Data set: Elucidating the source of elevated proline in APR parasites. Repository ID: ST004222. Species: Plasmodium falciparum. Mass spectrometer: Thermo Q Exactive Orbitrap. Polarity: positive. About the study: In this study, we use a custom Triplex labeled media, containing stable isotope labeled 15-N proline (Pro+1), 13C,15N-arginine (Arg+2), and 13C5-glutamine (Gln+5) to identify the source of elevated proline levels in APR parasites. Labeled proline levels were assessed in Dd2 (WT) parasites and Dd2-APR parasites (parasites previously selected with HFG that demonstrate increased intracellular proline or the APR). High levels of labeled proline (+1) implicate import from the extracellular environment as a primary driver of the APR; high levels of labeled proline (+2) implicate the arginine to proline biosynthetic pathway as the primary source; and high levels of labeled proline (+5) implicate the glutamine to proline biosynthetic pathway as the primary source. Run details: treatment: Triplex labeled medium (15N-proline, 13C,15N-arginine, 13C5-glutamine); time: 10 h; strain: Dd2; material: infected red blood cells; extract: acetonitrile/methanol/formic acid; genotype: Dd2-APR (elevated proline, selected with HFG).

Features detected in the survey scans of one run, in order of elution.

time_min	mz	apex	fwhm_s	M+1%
9.26	214.101	1.1e5	3	-
9.27	84.960	4.9e5	1	-
9.27	100.102	1.4e5	3	-
9.28	117.087	2.6e5	1	-
9.29	123.055	6.7e5	42	-
9.29	233.161	2.3e5	7	-
9.29	111.055	1.4e5	9	-
9.29	157.074	1.3e5	7	-
9.29	118.087	4.6e5	1	-
9.30	200.041	2.5e5	7	-
9.30	214.079	1.3e5	11	-
9.31	111.075	1.6e5	7	-
9.31	118.086	4.7e5	9	-
9.32	116.071	5.1e5	5	-
9.32	117.074	3.4e5	5	-
9.32	136.101	1.2e5	4	-
9.33	179.062	3.0e5	6	-
9.34	133.097	2.3e5	4	-
9.34	71.062	1.4e5	3	-
9.34	214.172	1.4e5	6	-
9.36	417.199	1.3e5	6	-
9.36	227.114	4.3e5	3	12
9.37	116.071	2.9e5	1	-
9.37	86.096	2.1e5	4	-
9.38	142.027	1.5e5	41	-
9.38	107.070	2.1e5	100	-
9.38	214.100	1.3e5	5	-
9.42	189.135	2.0e5	5	13
9.43	214.079	1.1e5	4	-
9.43	311.036	1.2e5	4	-
9.44	214.008	1.4e5	12	-
9.44	191.077	5.3e5	5	7
9.44	169.095	4.3e5	4	-
9.44	84.081	3.8e5	4	6
9.44	148.116	2.8e5	4	8
9.44	129.102	2.0e5	4	-
9.45	309.166	5.9e5	7	15
9.45	231.066	1.2e5	5	-
9.45	77.038	3.9e5	33	-
9.46	89.107	7.3e5	3	-
9.46	384.188	2.1e5	7	-
9.46	331.148	3.0e5	6	15
9.48	246.182	1.8e5	4	16
9.49	100.102	1.5e5	4	-
9.50	235.080	1.9e5	6	17
9.54	142.948	5.6e5	25	-
9.54	144.102	2.1e5	2	-
9.55	214.007	1.4e5	3	-
9.55	118.087	2.2e5	1	-
9.56	185.991	1.3e5	45	-
9.56	214.079	1.1e5	21	-
9.56	214.101	1.7e5	2	-
9.57	142.948	5.7e5	2	-
9.58	107.070	1.9e5	5	-
9.59	144.102	6.9e5	4	9
9.59	124.087	4.7e5	66	-
9.60	214.124	1.1e5	13	-
9.61	268.164	1.6e5	4	-
9.61	246.182	7.4e5	4	11
9.61	100.086	1.1e5	3	-
9.62	214.101	1.5e5	6	-
9.64	142.948	6.0e5	6	-
9.65	214.056	1.2e5	32	-
9.67	214.008	1.4e5	6	-
9.67	262.907	3.1e5	84	-
9.68	118.086	2.3e5	1	5
9.69	198.112	1.1e5	2	-
9.72	142.948	6.2e5	4	-
9.72	198.177	1.2e5	16	-
9.72	118.086	2.2e5	3	-
9.73	214.171	1.5e5	3	-
9.74	161.129	4.1e5	5	10
9.74	214.101	1.4e5	32	-
9.77	100.079	1.2e5	2	-
9.78	214.007	1.4e5	1	-
9.78	171.149	6.2e5	155	-
9.80	189.179	1.5e5	7	-
9.80	205.151	2.3e5	4	12
9.80	174.160	1.4e5	7	-
9.81	130.159	1.4e5	161	-
9.81	198.112	1.1e5	4	-
9.81	204.154	1.8e5	5	-
9.83	239.139	4.2e5	6	14
9.83	284.889	1.5e5	69	-
9.87	214.079	1.2e5	20	-
9.88	214.008	1.5e5	5	-
9.89	171.149	6.6e5	44	-
9.89	118.086	2.2e5	24	-
9.90	77.038	3.7e5	3	-
9.93	244.112	1.3e5	4	-
9.94	103.123	3.0e5	4	-
9.94	286.105	1.2e5	5	-
9.95	142.948	6.4e5	9	-
9.96	198.177	1.1e5	20	-
9.97	100.065	1.1e5	7	-
9.97	223.634	1.4e5	4	23
9.97	198.112	1.1e5	4	-
9.98	142.948	5.9e5	2	-
9.99	324.213	1.5e5	7	-
10.00	266.173	1.6e5	53	-
10.02	272.172	1.6e5	4	-
10.03	123.055	3.3e5	43	-
10.07	100.101	1.5e5	5	-
10.08	144.102	1.5e5	5	-
10.09	161.129	2.3e5	5	9
10.09	107.070	2.1e5	45	-
10.09	382.866	1.3e5	68	-
10.11	233.079	1.1e5	42	-
10.12	132.102	2.0e5	41	-
10.12	253.130	1.2e5	4	-
10.13	142.948	6.3e5	6	-
10.13	215.619	2.0e5	3	-
10.16	162.113	1.1e5	5	-
10.17	214.008	1.6e5	19	-
10.18	77.038	4.0e5	39	-
10.18	214.173	1.6e5	3	-
10.18	214.056	1.2e5	18	-
10.18	244.166	6.3e5	5	14
10.21	400.149	7.5e5	7	10
10.21	250.094	5.6e5	7	-
10.21	136.062	1.1e5	9	-
10.22	298.097	4.6e5	7	-
10.22	401.140	1.9e5	7	-
10.23	320.079	1.2e5	7	-
10.24	214.079	1.1e5	3	-
10.26	214.123	1.3e5	21	-
10.26	100.087	1.2e5	4	-
10.26	142.948	6.4e5	6	-
10.27	214.078	1.1e5	1	-
10.28	188.116	1.6e5	4	25
10.30	113.107	2.8e5	8	-
10.31	84.960	2.7e5	1	-
10.33	142.948	6.4e5	4	-
10.33	214.079	1.2e5	7	-
10.35	164.930	6.9e5	126	-
10.36	154.134	4.8e5	4	11
10.36	220.106	2.8e5	5	-
10.37	142.948	6.2e5	2	-
10.38	214.079	1.3e5	14	-
10.41	142.948	6.3e5	3	-
10.42	250.178	3.4e5	56	-
10.42	100.049	1.4e5	1	-
10.45	142.948	5.8e5	6	-
10.45	100.050	1.4e5	5	-
10.45	100.086	1.2e5	2	-
10.46	100.049	1.5e5	1	-
10.48	107.070	2.1e5	12	-
10.49	104.107	3.8e5	5	-
10.49	413.267	1.3e5	55	-
10.51	284.172	2.1e5	5	18
10.55	100.049	1.4e5	1	-
10.56	142.948	6.2e5	2	-
10.56	247.213	1.3e5	4	-
10.57	234.182	2.3e5	3	13
10.58	214.057	1.1e5	14	-
10.58	142.948	5.6e5	10	-
10.58	100.050	1.5e5	5	-
10.59	100.102	1.5e5	2	-
10.60	100.086	1.2e5	5	-
10.61	146.145	2.1e5	1	-
10.61	214.101	1.3e5	14	-
10.62	146.158	2.4e5	5	-
10.62	214.008	1.7e5	14	-
10.62	90.977	1.2e5	27	-
10.62	146.145	1.7e5	1	-
10.63	146.183	2.8e5	1	-
10.63	124.087	3.8e5	2	-
10.63	146.156	1.2e5	4	-
10.63	214.079	1.3e5	3	-
10.64	146.120	5.2e5	2	-
10.65	84.081	1.8e5	3	-
10.66	145.310	1.8e5	8	-
10.66	214.124	1.3e5	19	-
10.66	100.087	1.1e5	2	-
10.66	75.092	2.9e5	17	-
10.66	230.118	1.4e5	11	-
10.67	130.136	6.4e5	16	-
10.67	113.109	1.8e5	15	-
10.67	198.177	1.1e5	18	-
10.67	171.149	5.9e5	12	-
10.67	77.038	4.0e5	9	-
10.67	214.079	1.4e5	1	-
10.68	168.147	4.8e5	10	-
10.68	84.081	2.1e5	16	-
10.68	145.312	1.5e5	14	-
10.70	147.028	1.9e5	7	-
10.70	112.114	1.2e5	4	-
10.70	129.102	1.2e5	6	-
10.71	148.173	1.3e5	2	-
10.71	214.101	1.7e5	2	-
10.71	146.144	1.4e5	3	-
10.72	146.121	4.9e5	3	-
10.72	146.160	4.6e5	10	-
10.72	214.079	1.5e5	6	-
10.73	146.147	4.5e5	6	-
10.74	160.181	2.9e5	7	8
10.74	198.177	1.1e5	17	-
10.74	146.212	5.7e5	4	6
10.74	124.087	4.3e5	27	-
10.74	146.146	3.8e5	2	-
10.75	146.160	3.4e5	3	-
10.76	160.023	2.8e5	223	-
10.76	216.097	1.3e5	15	-
10.76	214.055	1.3e5	8	-
10.77	132.102	2.1e5	94	-
10.78	146.184	4.1e5	4	-
10.78	214.101	1.5e5	6	-
10.79	124.040	1.1e5	120	-
10.79	146.149	1.9e5	1	-
10.80	146.212	4.6e5	1	9
10.81	142.004	1.4e5	2	-
10.82	146.145	2.6e5	2	-
10.83	198.259	1.1e5	20	-
10.83	214.101	1.4e5	3	-
10.84	214.079	1.4e5	6	-
10.84	142.004	1.2e5	2	-
10.84	146.160	2.8e5	9	-
10.84	147.171	1.6e5	3	-
10.85	116.071	1.3e5	61	-
10.86	146.172	2.8e5	6	-
10.87	247.185	1.4e5	5	-
10.88	130.136	3.3e5	18	-
10.89	77.038	3.9e5	1	-
10.89	123.594	1.1e5	3	-
10.90	72.081	6.7e5	1	-
10.90	321.701	1.3e5	4	-
10.91	146.161	2.0e5	7	-
10.91	214.101	1.3e5	3	-
10.91	107.070	2.3e5	36	-
10.91	214.007	1.5e5	1	-
10.91	146.182	1.2e5	2	-
10.92	146.184	2.7e5	9	-
10.92	146.145	2.4e5	2	7
10.92	147.171	1.3e5	5	-
10.92	214.100	1.4e5	3	-
10.93	77.038	4.1e5	9	-
10.93	214.124	1.3e5	1	-
10.93	198.114	1.2e5	2	-
10.93	198.177	1.1e5	22	-
10.94	214.079	1.3e5	6	-
10.94	198.177	1.2e5	14	-
10.94	146.182	1.3e5	1	-
10.95	146.172	2.3e5	9	-
10.96	171.149	6.4e5	13	-
10.96	142.948	5.9e5	17	-
10.96	214.010	1.5e5	4	-
10.96	283.175	1.2e5	17	-
10.97	146.145	1.7e5	3	-
10.97	84.081	1.3e5	11	-
10.99	146.119	2.8e5	1	-
10.99	214.007	1.6e5	1	-
11.00	214.101	1.5e5	9	-
11.00	72.081	5.2e5	3	-
11.02	149.024	6.5e5	143	-
11.02	215.089	1.2e5	12	-
11.03	214.079	1.2e5	3	-
11.03	198.259	1.1e5	3	-
11.03	142.004	1.4e5	5	-
11.05	72.081	5.0e5	4	-
11.05	146.145	1.2e5	2	-
11.05	243.645	1.2e5	4	-
11.06	77.038	4.2e5	5	-
11.06	146.159	1.5e5	5	-
11.07	214.078	1.4e5	2	-
11.08	171.149	6.3e5	14	-
11.08	142.948	5.5e5	5	-
11.08	146.119	2.6e5	1	-
11.08	146.159	1.7e5	10	-
11.08	484.277	1.4e5	6	-
11.08	146.161	1.3e5	5	-
11.08	198.112	1.2e5	6	-
11.10	146.147	1.7e5	7	-
11.10	216.097	1.1e5	11	-
11.11	146.185	1.7e5	3	-
11.12	146.212	2.3e5	1	-
11.12	214.101	1.5e5	3	-
11.12	146.172	1.6e5	2	-
11.14	72.081	4.3e5	3	-
11.14	77.038	4.2e5	8	-
11.14	214.079	1.3e5	5	-
11.16	142.948	5.1e5	1	-
11.16	72.081	3.9e5	3	7
11.16	146.172	1.8e5	7	-
11.16	298.188	1.6e5	7	-
11.16	214.101	1.5e5	13	-
11.16	198.195	1.1e5	124	-
11.17	129.102	3.2e5	7	-
11.17	215.089	1.2e5	8	-
11.18	142.004	1.4e5	9	-
11.20	146.118	1.9e5	3	6
11.20	146.147	1.4e5	4	-
11.21	214.122	1.3e5	2	-
11.21	146.145	1.3e5	5	-
11.22	142.948	5.4e5	10	-
11.23	72.081	3.5e5	5	-
11.24	214.079	1.3e5	3	-
11.27	214.171	1.7e5	1	-
11.27	142.004	1.4e5	1	-
11.27	214.056	1.3e5	13	-
11.28	214.008	1.7e5	9	-
11.29	214.079	1.3e5	6	-
11.29	84.081	1.3e5	13	-
11.30	130.087	5.1e5	5	7
11.30	72.081	2.9e5	2	-
11.31	146.212	1.5e5	1	-
11.36	198.259	1.1e5	4	-
11.36	77.038	4.3e5	6	-
11.36	198.177	1.1e5	18	-
11.38	142.948	5.5e5	5	-
11.38	214.172	1.7e5	5	-
11.40	214.173	1.8e5	2	14
11.40	214.058	1.2e5	1	-
11.41	77.038	4.5e5	3	-
11.41	214.101	1.6e5	10	-
11.41	214.124	1.4e5	13	-
11.41	422.129	1.3e5	20	-
11.41	214.170	1.5e5	6	17
11.42	214.007	1.7e5	2	-
11.42	89.060	1.4e5	217	-
11.42	214.056	1.4e5	2	-
11.43	112.112	7.5e5	6	-
11.43	142.948	5.0e5	5	-
11.43	198.177	1.2e5	22	-
11.44	124.087	3.8e5	34	-
11.44	214.079	1.5e5	10	-
11.45	90.977	1.1e5	7	-
11.45	72.081	1.9e5	2	-
11.47	198.112	1.1e5	7	-
11.49	114.092	2.0e5	78	-
11.50	107.070	2.2e5	76	-
11.50	77.038	4.4e5	6	-
11.50	214.079	1.4e5	8	-
11.51	142.004	1.4e5	30	-
11.54	100.049	1.4e5	1	-
11.55	214.009	1.7e5	1	-
11.55	214.100	1.4e5	3	-
11.55	252.163	3.1e5	5	26
11.56	489.115	4.2e5	6	15
11.56	100.050	1.3e5	3	-
11.57	100.101	1.4e5	6	-
11.57	184.137	1.1e5	2	-
11.58	72.081	1.7e5	3	-
11.59	112.112	4.5e5	2	-
11.59	184.137	1.7e5	3	-
11.60	184.008	2.0e5	1	-
11.61	77.038	4.4e5	6	-
11.61	214.172	1.8e5	6	-
11.61	215.089	1.2e5	11	-
11.61	184.065	1.6e5	5	-
11.61	214.123	1.4e5	18	-
11.61	214.101	1.4e5	8	-
11.62	214.007	1.7e5	4	-
11.62	214.079	1.5e5	3	-
11.62	100.049	1.5e5	1	-
11.62	184.099	1.4e5	5	-
11.64	198.260	1.1e5	3	-
11.65	184.007	2.8e5	1	-
11.65	104.107	1.7e5	20	-
11.65	72.081	1.7e5	20	-
11.66	184.139	2.9e5	4	-
11.66	184.081	1.8e5	17	-
11.67	268.026	1.4e5	22	-
11.68	186.078	2.8e5	19	-
11.68	184.009	2.8e5	4	-
11.68	146.982	2.5e5	18	-
11.68	184.065	2.3e5	6	-
11.68	367.140	5.5e5	13	-
11.68	184.099	2.0e5	3	-
11.69	326.015	3.5e5	26	-
11.69	228.038	3.5e5	27	-
11.70	389.122	6.2e5	11	14
11.70	207.059	2.0e5	18	-
11.70	185.071	1.6e5	15	-
11.70	286.037	1.3e5	16	-
11.70	214.174	1.5e5	2	-
11.71	222.030	2.1e5	15	-
11.72	214.101	1.7e5	5	-
11.72	125.000	1.4e5	18	-
11.73	100.102	1.5e5	4	-
11.74	112.112	3.7e5	7	-
11.74	184.065	2.0e5	2	-
11.75	214.126	1.1e5	5	-
11.75	100.102	1.5e5	1	-
11.75	347.997	1.4e5	30	-
11.75	214.059	1.2e5	4	-
11.76	184.065	2.1e5	5	-
11.77	184.047	1.9e5	10	-
11.79	214.057	1.3e5	18	-
11.79	84.960	2.8e5	2	-
11.79	184.010	2.0e5	4	-
11.79	184.101	1.6e5	8	-
11.80	184.140	2.3e5	3	-
11.80	369.250	6.8e5	6	-
11.82	77.038	4.5e5	9	-
11.82	214.009	1.9e5	1	7
11.82	184.065	1.8e5	6	-
11.82	214.079	1.5e5	10	-
11.82	370.254	1.2e5	7	-
11.82	214.101	1.6e5	4	-
11.83	214.006	1.6e5	3	-
